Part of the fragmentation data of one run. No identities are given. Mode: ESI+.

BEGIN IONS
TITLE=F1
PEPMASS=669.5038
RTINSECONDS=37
477.978 6
519.995 4
540.002 18
582.015 8
602.025 27
622.029 100
622.996 7
623.045 13
640.992 4
659.982 5
END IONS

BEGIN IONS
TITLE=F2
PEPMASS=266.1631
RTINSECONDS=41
112.112 23
123.043 100
124.045 8
129.140 7
136.061 14
137.058 7
145.027 6
150.075 6
165.055 7
222.112 30
END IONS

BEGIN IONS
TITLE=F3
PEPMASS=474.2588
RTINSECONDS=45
123.044 8
165.056 9
222.113 100
223.116 10
236.125 8
293.189 3
474.257 25
END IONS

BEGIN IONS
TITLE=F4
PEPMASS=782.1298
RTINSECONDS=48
144.081 100
145.084 14
146.087 2
161.106 12
622.029 16
623.030 3
END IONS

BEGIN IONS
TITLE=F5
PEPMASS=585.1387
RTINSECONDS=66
279.028 16
297.038 14
313.069 18
393.977 11
431.071 29
433.088 32
449.089 12
475.997 12
558.020 48
585.137 100
END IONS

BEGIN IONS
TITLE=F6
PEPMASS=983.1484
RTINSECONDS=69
273.077 5
295.059 5
313.065 5
431.060 5
433.091 7
585.139 100
586.142 39
587.141 14
602.047 5
799.122 4
END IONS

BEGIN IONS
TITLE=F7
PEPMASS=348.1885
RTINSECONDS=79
100.077 5
112.116 9
123.043 100
124.045 19
165.058 19
222.111 93
223.114 9
264.935 6
293.188 27
331.952 5
END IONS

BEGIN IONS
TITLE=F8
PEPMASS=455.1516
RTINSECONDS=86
107.048 31
199.077 100
200.076 18
209.067 6
239.067 9
240.090 6
255.069 12
315.096 10
349.109 11
353.205 6
END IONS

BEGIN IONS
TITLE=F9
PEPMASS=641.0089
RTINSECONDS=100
222.110 12
455.997 9
562.009 8
582.012 15
602.020 100
603.028 17
617.987 7
619.967 7
621.337 7
637.989 13
END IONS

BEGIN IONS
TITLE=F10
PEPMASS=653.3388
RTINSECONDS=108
124.116 5
130.064 5
337.217 6
602.020 16
622.021 15
653.337 100
END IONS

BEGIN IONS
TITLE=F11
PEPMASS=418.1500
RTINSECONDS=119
108.047 9
109.047 7
112.044 5
119.048 16
126.059 13
147.043 100
148.047 20
233.086 9
335.162 6
339.223 11
END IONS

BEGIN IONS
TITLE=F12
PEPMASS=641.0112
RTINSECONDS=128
191.153 7
455.989 8
517.998 6
518.026 6
519.991 6
541.993 5
563.021 5
582.013 11
602.022 100
603.028 13
END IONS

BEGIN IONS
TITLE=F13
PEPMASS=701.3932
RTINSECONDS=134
252.086 4
337.196 4
388.017 4
602.033 4
622.029 11
644.021 7
699.360 5
701.395 100
END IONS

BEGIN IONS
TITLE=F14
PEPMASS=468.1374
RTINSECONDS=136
177.055 7
339.220 7
378.114 8
404.117 8
432.051 9
432.121 100
433.127 16
450.130 83
451.133 24
468.140 26
END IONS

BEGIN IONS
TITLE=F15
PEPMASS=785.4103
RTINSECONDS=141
331.035 6
331.081 100
332.082 16
343.081 2
622.022 2
785.413 19
END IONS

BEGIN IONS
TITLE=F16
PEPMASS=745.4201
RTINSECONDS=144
103.054 5
343.089 4
602.019 4
705.999 5
745.421 100
END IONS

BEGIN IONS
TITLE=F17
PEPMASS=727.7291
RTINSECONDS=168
120.077 11
123.040 7
136.076 21
187.143 100
188.144 8
215.138 10
230.078 14
298.142 7
349.150 16
377.151 18
END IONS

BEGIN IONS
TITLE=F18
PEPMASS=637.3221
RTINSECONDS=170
329.152 4
343.168 40
344.172 100
345.171 25
469.254 18
470.258 7
512.237 11
513.237 4
602.019 12
637.320 18
END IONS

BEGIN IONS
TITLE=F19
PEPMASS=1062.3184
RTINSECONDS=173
147.044 14
293.101 18
446.124 100
447.127 23
608.175 40
609.169 11
770.221 16
900.262 40
901.263 12
1062.323 72
END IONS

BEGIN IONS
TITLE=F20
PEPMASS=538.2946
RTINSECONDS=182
133.084 8
177.110 14
222.118 4
265.080 5
331.169 5
365.112 4
535.291 12
535.784 9
536.276 4
538.295 100
END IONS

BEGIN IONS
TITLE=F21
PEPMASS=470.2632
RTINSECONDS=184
133.066 8
166.087 20
171.119 7
180.105 11
272.141 6
301.155 17
303.177 6
344.174 9
345.178 100
346.179 20
END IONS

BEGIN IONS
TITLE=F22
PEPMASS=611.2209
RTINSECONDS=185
263.116 16
291.113 22
323.142 4
344.174 3
449.170 100
450.173 25
451.175 6
468.247 7
593.338 3
611.218 3
END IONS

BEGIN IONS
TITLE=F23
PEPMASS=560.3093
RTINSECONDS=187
133.085 10
144.079 3
177.110 8
283.179 2
349.194 2
435.215 2
557.302 4
558.310 6
558.378 81
560.311 100
END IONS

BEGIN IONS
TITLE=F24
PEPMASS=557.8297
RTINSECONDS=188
89.058 24
133.085 100
166.085 23
177.111 42
188.101 18
221.136 23
251.081 22
303.123 14
507.276 15
556.253 15
END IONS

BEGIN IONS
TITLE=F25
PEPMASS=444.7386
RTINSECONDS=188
147.122 7
202.105 4
227.140 4
299.105 4
396.327 16
397.319 5
398.342 100
399.342 26
400.350 5
427.292 6
END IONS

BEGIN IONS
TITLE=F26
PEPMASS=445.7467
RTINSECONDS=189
98.096 7
347.094 2
372.721 3
380.334 3
398.341 100
399.345 38
400.351 6
430.330 57
431.335 3
445.748 79
END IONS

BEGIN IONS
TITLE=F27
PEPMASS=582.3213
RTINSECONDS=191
133.084 5
144.077 3
177.112 6
221.137 2
398.341 6
560.399 3
561.396 2
579.314 3
579.815 5
582.322 100
END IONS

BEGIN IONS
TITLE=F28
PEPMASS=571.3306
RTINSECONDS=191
89.060 29
133.085 100
144.077 27
177.112 71
221.137 29
229.053 15
375.202 10
435.217 12
479.248 12
569.310 15
END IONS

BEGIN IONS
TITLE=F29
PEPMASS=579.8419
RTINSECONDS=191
89.061 27
133.085 100
144.078 36
177.112 84
221.139 33
229.048 26
255.211 70
283.176 29
398.339 61
560.395 70
END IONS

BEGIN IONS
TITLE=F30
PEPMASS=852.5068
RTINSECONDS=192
850.494 14
852.510 100
END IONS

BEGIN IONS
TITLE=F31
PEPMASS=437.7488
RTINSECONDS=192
91.051 9
98.096 21
180.098 11
228.044 8
229.047 17
398.299 10
398.343 100
399.346 30
400.345 17
437.745 25
END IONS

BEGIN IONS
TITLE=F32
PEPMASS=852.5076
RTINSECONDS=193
850.494 6
852.511 100
END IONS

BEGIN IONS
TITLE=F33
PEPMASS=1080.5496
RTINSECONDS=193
852.510 100
853.515 44
854.515 15
855.520 2
END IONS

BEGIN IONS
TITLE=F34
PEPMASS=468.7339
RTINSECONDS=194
170.997 11
201.007 14
219.020 22
237.030 27
380.331 11
396.325 10
398.341 100
399.343 24
400.353 9
440.349 12
END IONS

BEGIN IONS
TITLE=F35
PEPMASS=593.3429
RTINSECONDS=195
89.059 24
133.084 55
177.112 42
344.169 14
345.180 85
346.182 21
468.249 100
469.252 39
470.262 49
471.264 17
END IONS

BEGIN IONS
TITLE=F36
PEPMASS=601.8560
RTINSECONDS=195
89.058 29
133.087 97
144.078 69
166.088 21
177.111 100
178.115 22
221.138 59
239.150 21
309.188 18
321.127 19
END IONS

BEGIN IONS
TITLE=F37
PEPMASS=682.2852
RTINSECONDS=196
147.044 9
177.054 4
179.070 10
207.065 34
208.069 5
221.081 100
222.084 14
623.212 7
624.218 3
682.286 7
END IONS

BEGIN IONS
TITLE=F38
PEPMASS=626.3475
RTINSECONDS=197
133.085 3
144.077 2
177.111 3
468.246 2
541.011 3
623.032 29
623.341 2
623.840 3
624.034 7
626.349 100
END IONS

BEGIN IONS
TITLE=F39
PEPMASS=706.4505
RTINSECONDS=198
622.035 1
704.435 11
706.452 100
END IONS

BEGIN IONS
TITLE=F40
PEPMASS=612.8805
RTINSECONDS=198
89.058 35
133.086 100
144.077 14
177.112 73
178.117 8
221.140 22
265.165 8
331.171 8
567.299 9
611.291 9
END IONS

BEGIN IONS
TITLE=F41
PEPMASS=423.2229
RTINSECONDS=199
163.027 13
174.069 8
207.056 22
233.071 15
235.126 9
249.140 9
251.080 18
277.098 22
295.143 100
296.147 76
END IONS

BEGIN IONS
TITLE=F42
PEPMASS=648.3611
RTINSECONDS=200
89.060 1
133.086 3
144.077 2
166.092 1
177.111 2
188.104 1
645.354 3
645.856 3
646.355 1
648.362 100
END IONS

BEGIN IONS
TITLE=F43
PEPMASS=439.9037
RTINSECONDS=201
133.087 33
177.113 29
189.044 31
207.051 57
218.098 27
233.070 51
251.079 100
277.095 86
347.139 20
365.148 23
END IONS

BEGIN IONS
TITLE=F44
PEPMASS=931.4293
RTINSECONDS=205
147.044 18
219.149 28
222.112 36
291.172 15
293.186 31
621.326 32
622.327 12
639.337 56
640.345 19
931.433 100
END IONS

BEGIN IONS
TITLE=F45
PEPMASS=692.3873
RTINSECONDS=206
133.086 3
144.079 3
166.090 1
177.112 3
188.102 1
221.138 1
689.380 3
689.882 2
690.387 2
692.388 100
END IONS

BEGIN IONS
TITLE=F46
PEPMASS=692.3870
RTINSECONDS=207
133.085 3
144.076 2
166.091 1
177.111 2
188.103 1
221.139 1
689.382 3
689.884 2
690.387 1
692.389 100
END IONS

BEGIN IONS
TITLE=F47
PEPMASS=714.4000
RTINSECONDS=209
133.085 3
144.077 2
166.090 1
177.112 2
188.103 1
221.137 1
711.394 3
711.893 2
712.401 1
714.401 100
END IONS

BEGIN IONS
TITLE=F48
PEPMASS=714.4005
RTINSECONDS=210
133.085 3
144.076 2
166.089 1
177.112 2
188.103 1
221.138 1
711.395 3
711.894 2
712.394 1
714.401 100
END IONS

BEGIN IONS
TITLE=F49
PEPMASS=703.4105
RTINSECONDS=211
89.058 38
133.085 92
144.079 16
177.113 100
178.117 13
180.102 21
181.103 15
221.138 30
265.165 11
622.033 9
END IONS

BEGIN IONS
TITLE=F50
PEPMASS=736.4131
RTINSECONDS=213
89.060 1
133.086 4
144.077 3
166.090 3
177.112 3
188.103 2
733.409 3
733.915 2
734.415 1
736.414 100
END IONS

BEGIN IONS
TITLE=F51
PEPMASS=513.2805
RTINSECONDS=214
133.085 13
144.077 7
166.090 5
177.112 11
233.069 6
251.079 5
277.095 7
511.276 44
511.611 43
513.281 100
END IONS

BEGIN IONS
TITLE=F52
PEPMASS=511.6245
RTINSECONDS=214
133.086 100
144.077 64
166.090 40
177.112 88
196.085 36
207.054 36
221.137 36
233.070 51
251.080 42
277.096 51
END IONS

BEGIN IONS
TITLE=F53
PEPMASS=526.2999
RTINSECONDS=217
133.085 100
144.077 74
166.090 40
177.112 86
188.103 41
196.085 21
218.098 22
233.071 31
251.079 30
277.096 27
END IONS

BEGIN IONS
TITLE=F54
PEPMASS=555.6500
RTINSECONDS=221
89.059 23
133.085 100
144.077 76
166.090 53
177.112 86
182.060 24
188.103 47
210.117 26
221.138 25
233.070 23
END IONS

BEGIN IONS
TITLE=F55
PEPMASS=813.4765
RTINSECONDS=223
89.058 23
113.055 12
133.086 100
134.089 19
144.077 25
177.114 68
221.135 20
309.195 11
613.336 11
622.030 12
END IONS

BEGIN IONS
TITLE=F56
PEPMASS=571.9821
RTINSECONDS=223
89.060 3
133.086 9
144.077 8
166.089 5
177.112 7
188.104 4
221.138 2
569.979 24
570.313 25
571.983 100
END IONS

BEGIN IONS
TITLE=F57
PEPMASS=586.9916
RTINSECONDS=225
133.085 8
144.077 8
166.090 5
177.112 8
188.104 4
221.138 3
584.653 19
584.988 21
585.322 13
586.993 100
END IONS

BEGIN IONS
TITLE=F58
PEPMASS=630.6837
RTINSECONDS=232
133.084 18
144.076 9
166.091 9
177.112 15
188.104 9
210.115 4
221.136 6
628.680 21
629.014 16
630.686 100
END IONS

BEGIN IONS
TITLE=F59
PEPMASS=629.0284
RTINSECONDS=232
89.059 29
133.086 100
144.077 56
166.090 57
177.111 83
188.103 43
210.119 23
221.139 32
232.130 16
481.253 13
END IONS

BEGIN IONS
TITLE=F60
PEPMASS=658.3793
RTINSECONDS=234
133.085 100
144.077 47
166.090 48
177.111 77
188.104 73
210.116 28
221.139 33
232.132 15
243.120 12
375.197 19
END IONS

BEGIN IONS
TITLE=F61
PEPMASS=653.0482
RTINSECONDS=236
89.058 21
102.067 17
124.083 13
133.087 100
144.079 18
177.113 79
210.115 14
221.137 44
337.145 13
393.215 13
END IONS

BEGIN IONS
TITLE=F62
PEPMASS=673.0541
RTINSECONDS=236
133.086 94
144.077 69
166.089 60
177.113 100
178.114 21
188.103 54
210.117 26
221.139 33
419.223 21
657.368 25
END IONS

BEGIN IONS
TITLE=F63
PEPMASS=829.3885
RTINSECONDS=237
146.060 8
222.157 4
250.155 100
251.158 11
293.129 5
310.189 9
338.185 10
356.197 8
723.348 4
829.390 12
END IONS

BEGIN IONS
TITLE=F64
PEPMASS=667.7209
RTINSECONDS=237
89.060 28
102.066 14
133.087 100
168.106 11
175.096 9
177.110 43
188.103 11
221.145 14
287.148 11
622.030 28
END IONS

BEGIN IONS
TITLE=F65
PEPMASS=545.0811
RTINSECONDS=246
180.103 2
227.156 4
285.166 2
299.174 47
300.183 100
422.240 2
424.257 9
425.265 15
END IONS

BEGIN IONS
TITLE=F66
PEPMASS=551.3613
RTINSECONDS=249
299.175 14
300.183 32
301.191 72
302.196 12
425.265 5
426.275 100
427.279 28
428.284 3
549.336 4
551.358 39
END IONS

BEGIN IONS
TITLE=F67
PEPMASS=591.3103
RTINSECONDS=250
156.079 10
299.140 39
332.114 20
450.158 10
464.223 10
466.233 100
467.237 27
468.164 8
545.182 8
591.312 11
END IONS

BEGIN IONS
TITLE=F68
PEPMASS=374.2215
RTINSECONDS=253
206.083 9
207.090 3
220.100 23
221.107 22
222.112 6
235.122 51
236.128 9
249.138 45
250.146 100
251.151 18
END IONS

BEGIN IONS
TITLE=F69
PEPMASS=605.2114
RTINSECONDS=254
166.086 40
180.101 12
273.078 7
315.053 27
339.210 9
465.216 10
480.047 7
480.130 100
481.128 28
482.146 11
END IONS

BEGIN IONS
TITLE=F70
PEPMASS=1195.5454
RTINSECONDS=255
163.060 9
259.079 8
295.103 24
325.115 9
331.227 13
409.282 8
427.286 9
445.294 100
446.299 27
607.344 27
END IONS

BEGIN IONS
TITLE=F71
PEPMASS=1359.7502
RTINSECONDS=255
187.147 23
201.165 22
203.180 24
235.133 26
391.299 27
437.305 100
438.309 38
453.300 26
455.317 57
481.295 32
END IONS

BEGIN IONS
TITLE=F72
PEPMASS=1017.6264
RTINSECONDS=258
187.149 68
201.163 45
391.301 48
409.308 38
435.285 65
437.304 100
438.309 33
453.299 44
455.315 97
481.292 40
END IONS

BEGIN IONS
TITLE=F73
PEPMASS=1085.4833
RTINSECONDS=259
99.082 6
115.037 6
155.071 20
259.076 5
396.113 5
445.295 5
446.303 9
608.349 6
622.040 9
1085.481 100
END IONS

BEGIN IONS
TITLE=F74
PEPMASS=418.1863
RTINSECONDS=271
119.049 2
130.064 29
131.066 2
187.074 2
243.090 5
244.095 100
245.100 11
287.114 2
289.129 62
290.131 10
END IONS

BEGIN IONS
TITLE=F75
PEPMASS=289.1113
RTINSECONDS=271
133.061 15
151.039 59
152.046 10
171.082 11
172.083 16
187.074 47
216.081 14
243.086 17
244.094 100
245.100 12
END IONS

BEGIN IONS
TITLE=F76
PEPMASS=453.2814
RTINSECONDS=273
157.106 3
161.135 3
180.103 6
351.246 12
352.257 4
375.251 8
393.260 10
394.269 4
451.263 5
453.284 100
END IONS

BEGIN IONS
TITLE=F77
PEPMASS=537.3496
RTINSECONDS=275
110.069 45
156.077 100
227.139 8
337.252 10
492.323 34
493.326 8
510.332 17
511.334 12
528.341 18
529.352 8
END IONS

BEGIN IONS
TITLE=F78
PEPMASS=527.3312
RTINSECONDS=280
85.030 4
111.077 4
162.101 4
180.077 6
187.145 8
188.072 4
267.121 4
452.318 4
493.246 4
527.337 100
END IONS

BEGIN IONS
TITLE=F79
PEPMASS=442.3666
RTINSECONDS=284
107.089 3
123.040 3
172.056 2
175.114 3
181.085 2
223.092 3
231.135 3
311.145 2
339.224 4
442.369 100
END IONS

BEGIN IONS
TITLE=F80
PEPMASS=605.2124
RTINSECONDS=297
126.092 4
285.111 2
315.048 16
406.102 2
479.123 6
480.049 3
480.128 100
481.132 33
482.136 4
605.212 4
END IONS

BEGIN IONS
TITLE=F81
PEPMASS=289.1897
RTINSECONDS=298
199.087 43
213.102 51
227.121 20
228.126 64
229.128 31
242.248 22
243.148 95
257.166 50
258.172 100
259.146 33
END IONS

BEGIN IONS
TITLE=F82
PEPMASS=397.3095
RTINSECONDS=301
115.958 86
133.107 70
152.860 58
157.103 73
207.106 100
225.167 65
337.199 58
379.296 78
380.314 63
397.313 67
END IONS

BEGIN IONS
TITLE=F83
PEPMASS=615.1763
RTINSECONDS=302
123.041 4
148.074 6
180.102 7
197.074 3
255.112 6
283.158 3
339.220 6
556.161 14
557.177 5
615.181 100
END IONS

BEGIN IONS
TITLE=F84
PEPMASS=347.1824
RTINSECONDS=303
117.068 10
119.086 100
177.090 13
187.072 19
219.102 9
228.234 18
231.102 18
232.103 8
273.185 11
315.158 10
END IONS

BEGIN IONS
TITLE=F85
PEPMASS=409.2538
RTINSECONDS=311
143.087 30
145.100 25
147.114 35
169.098 41
234.219 32
255.212 54
256.123 34
263.074 31
339.223 30
409.254 100
END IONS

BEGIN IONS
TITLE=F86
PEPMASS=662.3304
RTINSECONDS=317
121.065 60
176.108 4
203.116 21
204.121 8
220.123 7
312.156 7
324.178 11
339.202 4
341.185 100
342.190 17
END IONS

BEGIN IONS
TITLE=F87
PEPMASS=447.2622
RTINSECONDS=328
329.166 18
345.157 37
346.169 51
347.166 15
360.181 14
361.191 28
373.186 17
374.196 24
389.220 100
390.227 23
END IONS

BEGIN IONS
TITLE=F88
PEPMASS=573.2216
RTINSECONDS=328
163.025 7
171.115 7
174.139 7
281.103 7
283.062 9
327.225 7
448.139 100
449.142 39
450.150 13
552.287 7
END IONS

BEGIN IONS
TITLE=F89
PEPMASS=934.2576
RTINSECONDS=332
84.082 5
86.095 4
129.101 15
187.107 100
188.113 13
209.089 10
298.137 9
300.156 4
316.149 7
499.289 7
END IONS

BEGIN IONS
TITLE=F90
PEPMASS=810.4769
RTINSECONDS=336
178.087 8
196.094 16
201.159 9
203.179 7
205.195 18
354.118 100
355.121 24
372.127 22
439.354 8
810.475 43
END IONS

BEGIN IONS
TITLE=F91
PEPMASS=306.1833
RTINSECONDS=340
105.066 5
113.061 5
123.081 18
124.085 6
151.075 100
152.075 16
162.096 7
177.095 8
191.106 22
192.108 7
END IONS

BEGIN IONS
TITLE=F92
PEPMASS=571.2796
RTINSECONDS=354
135.037 6
200.011 5
201.056 53
202.060 10
215.066 4
229.200 4
286.107 5
286.145 100
287.143 16
529.285 4
END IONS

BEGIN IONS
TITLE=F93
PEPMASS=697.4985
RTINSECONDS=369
307.223 19
308.231 3
413.182 3
413.264 100
414.267 24
415.272 2
431.276 2
437.192 3
END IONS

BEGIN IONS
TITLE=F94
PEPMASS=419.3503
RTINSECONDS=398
135.117 4
242.108 6
255.210 5
256.122 6
270.139 100
282.143 4
284.154 29
342.158 8
343.166 5
344.173 9
END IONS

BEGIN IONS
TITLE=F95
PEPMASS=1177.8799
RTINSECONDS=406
339.267 6
357.277 100
358.280 25
359.283 3
375.288 16
376.290 4
785.588 9
786.592 4
END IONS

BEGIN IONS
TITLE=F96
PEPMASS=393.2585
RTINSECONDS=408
105.072 8
107.085 5
121.100 6
133.102 5
149.023 5
155.069 5
195.139 6
333.238 4
391.243 4
393.257 100
END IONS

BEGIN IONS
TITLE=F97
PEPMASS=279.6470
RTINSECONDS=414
104.107 74
112.991 43
124.999 40
136.930 46
162.947 29
172.951 38
184.072 100
185.077 23
198.966 35
216.979 27
END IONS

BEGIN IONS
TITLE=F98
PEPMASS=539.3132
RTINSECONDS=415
104.107 58
146.981 17
176.992 4
184.073 12
319.191 5
337.203 14
337.270 25
473.196 11
483.247 100
502.331 10
END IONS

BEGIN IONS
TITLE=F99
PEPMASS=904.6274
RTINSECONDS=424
282.279 7
313.273 100
314.278 20
393.240 9
397.307 12
398.310 8
415.323 6
436.279 29
454.291 99
455.294 22
END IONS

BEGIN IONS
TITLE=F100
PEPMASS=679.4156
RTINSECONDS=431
285.184 3
307.125 4
307.165 16
349.234 34
350.237 10
353.171 100
354.175 18
355.176 4
581.246 3
677.370 5
END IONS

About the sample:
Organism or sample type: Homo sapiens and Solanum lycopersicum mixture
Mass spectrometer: maXis
Study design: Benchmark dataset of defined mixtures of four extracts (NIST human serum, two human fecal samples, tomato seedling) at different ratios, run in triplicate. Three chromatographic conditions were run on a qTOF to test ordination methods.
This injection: material: mixture of human serum (NIST SRM 1950), human fecal extracts and tomato seedling extract; serum percent: 0; extract: 70/30 methanol/water, SPE Oasis HLB
Dataset: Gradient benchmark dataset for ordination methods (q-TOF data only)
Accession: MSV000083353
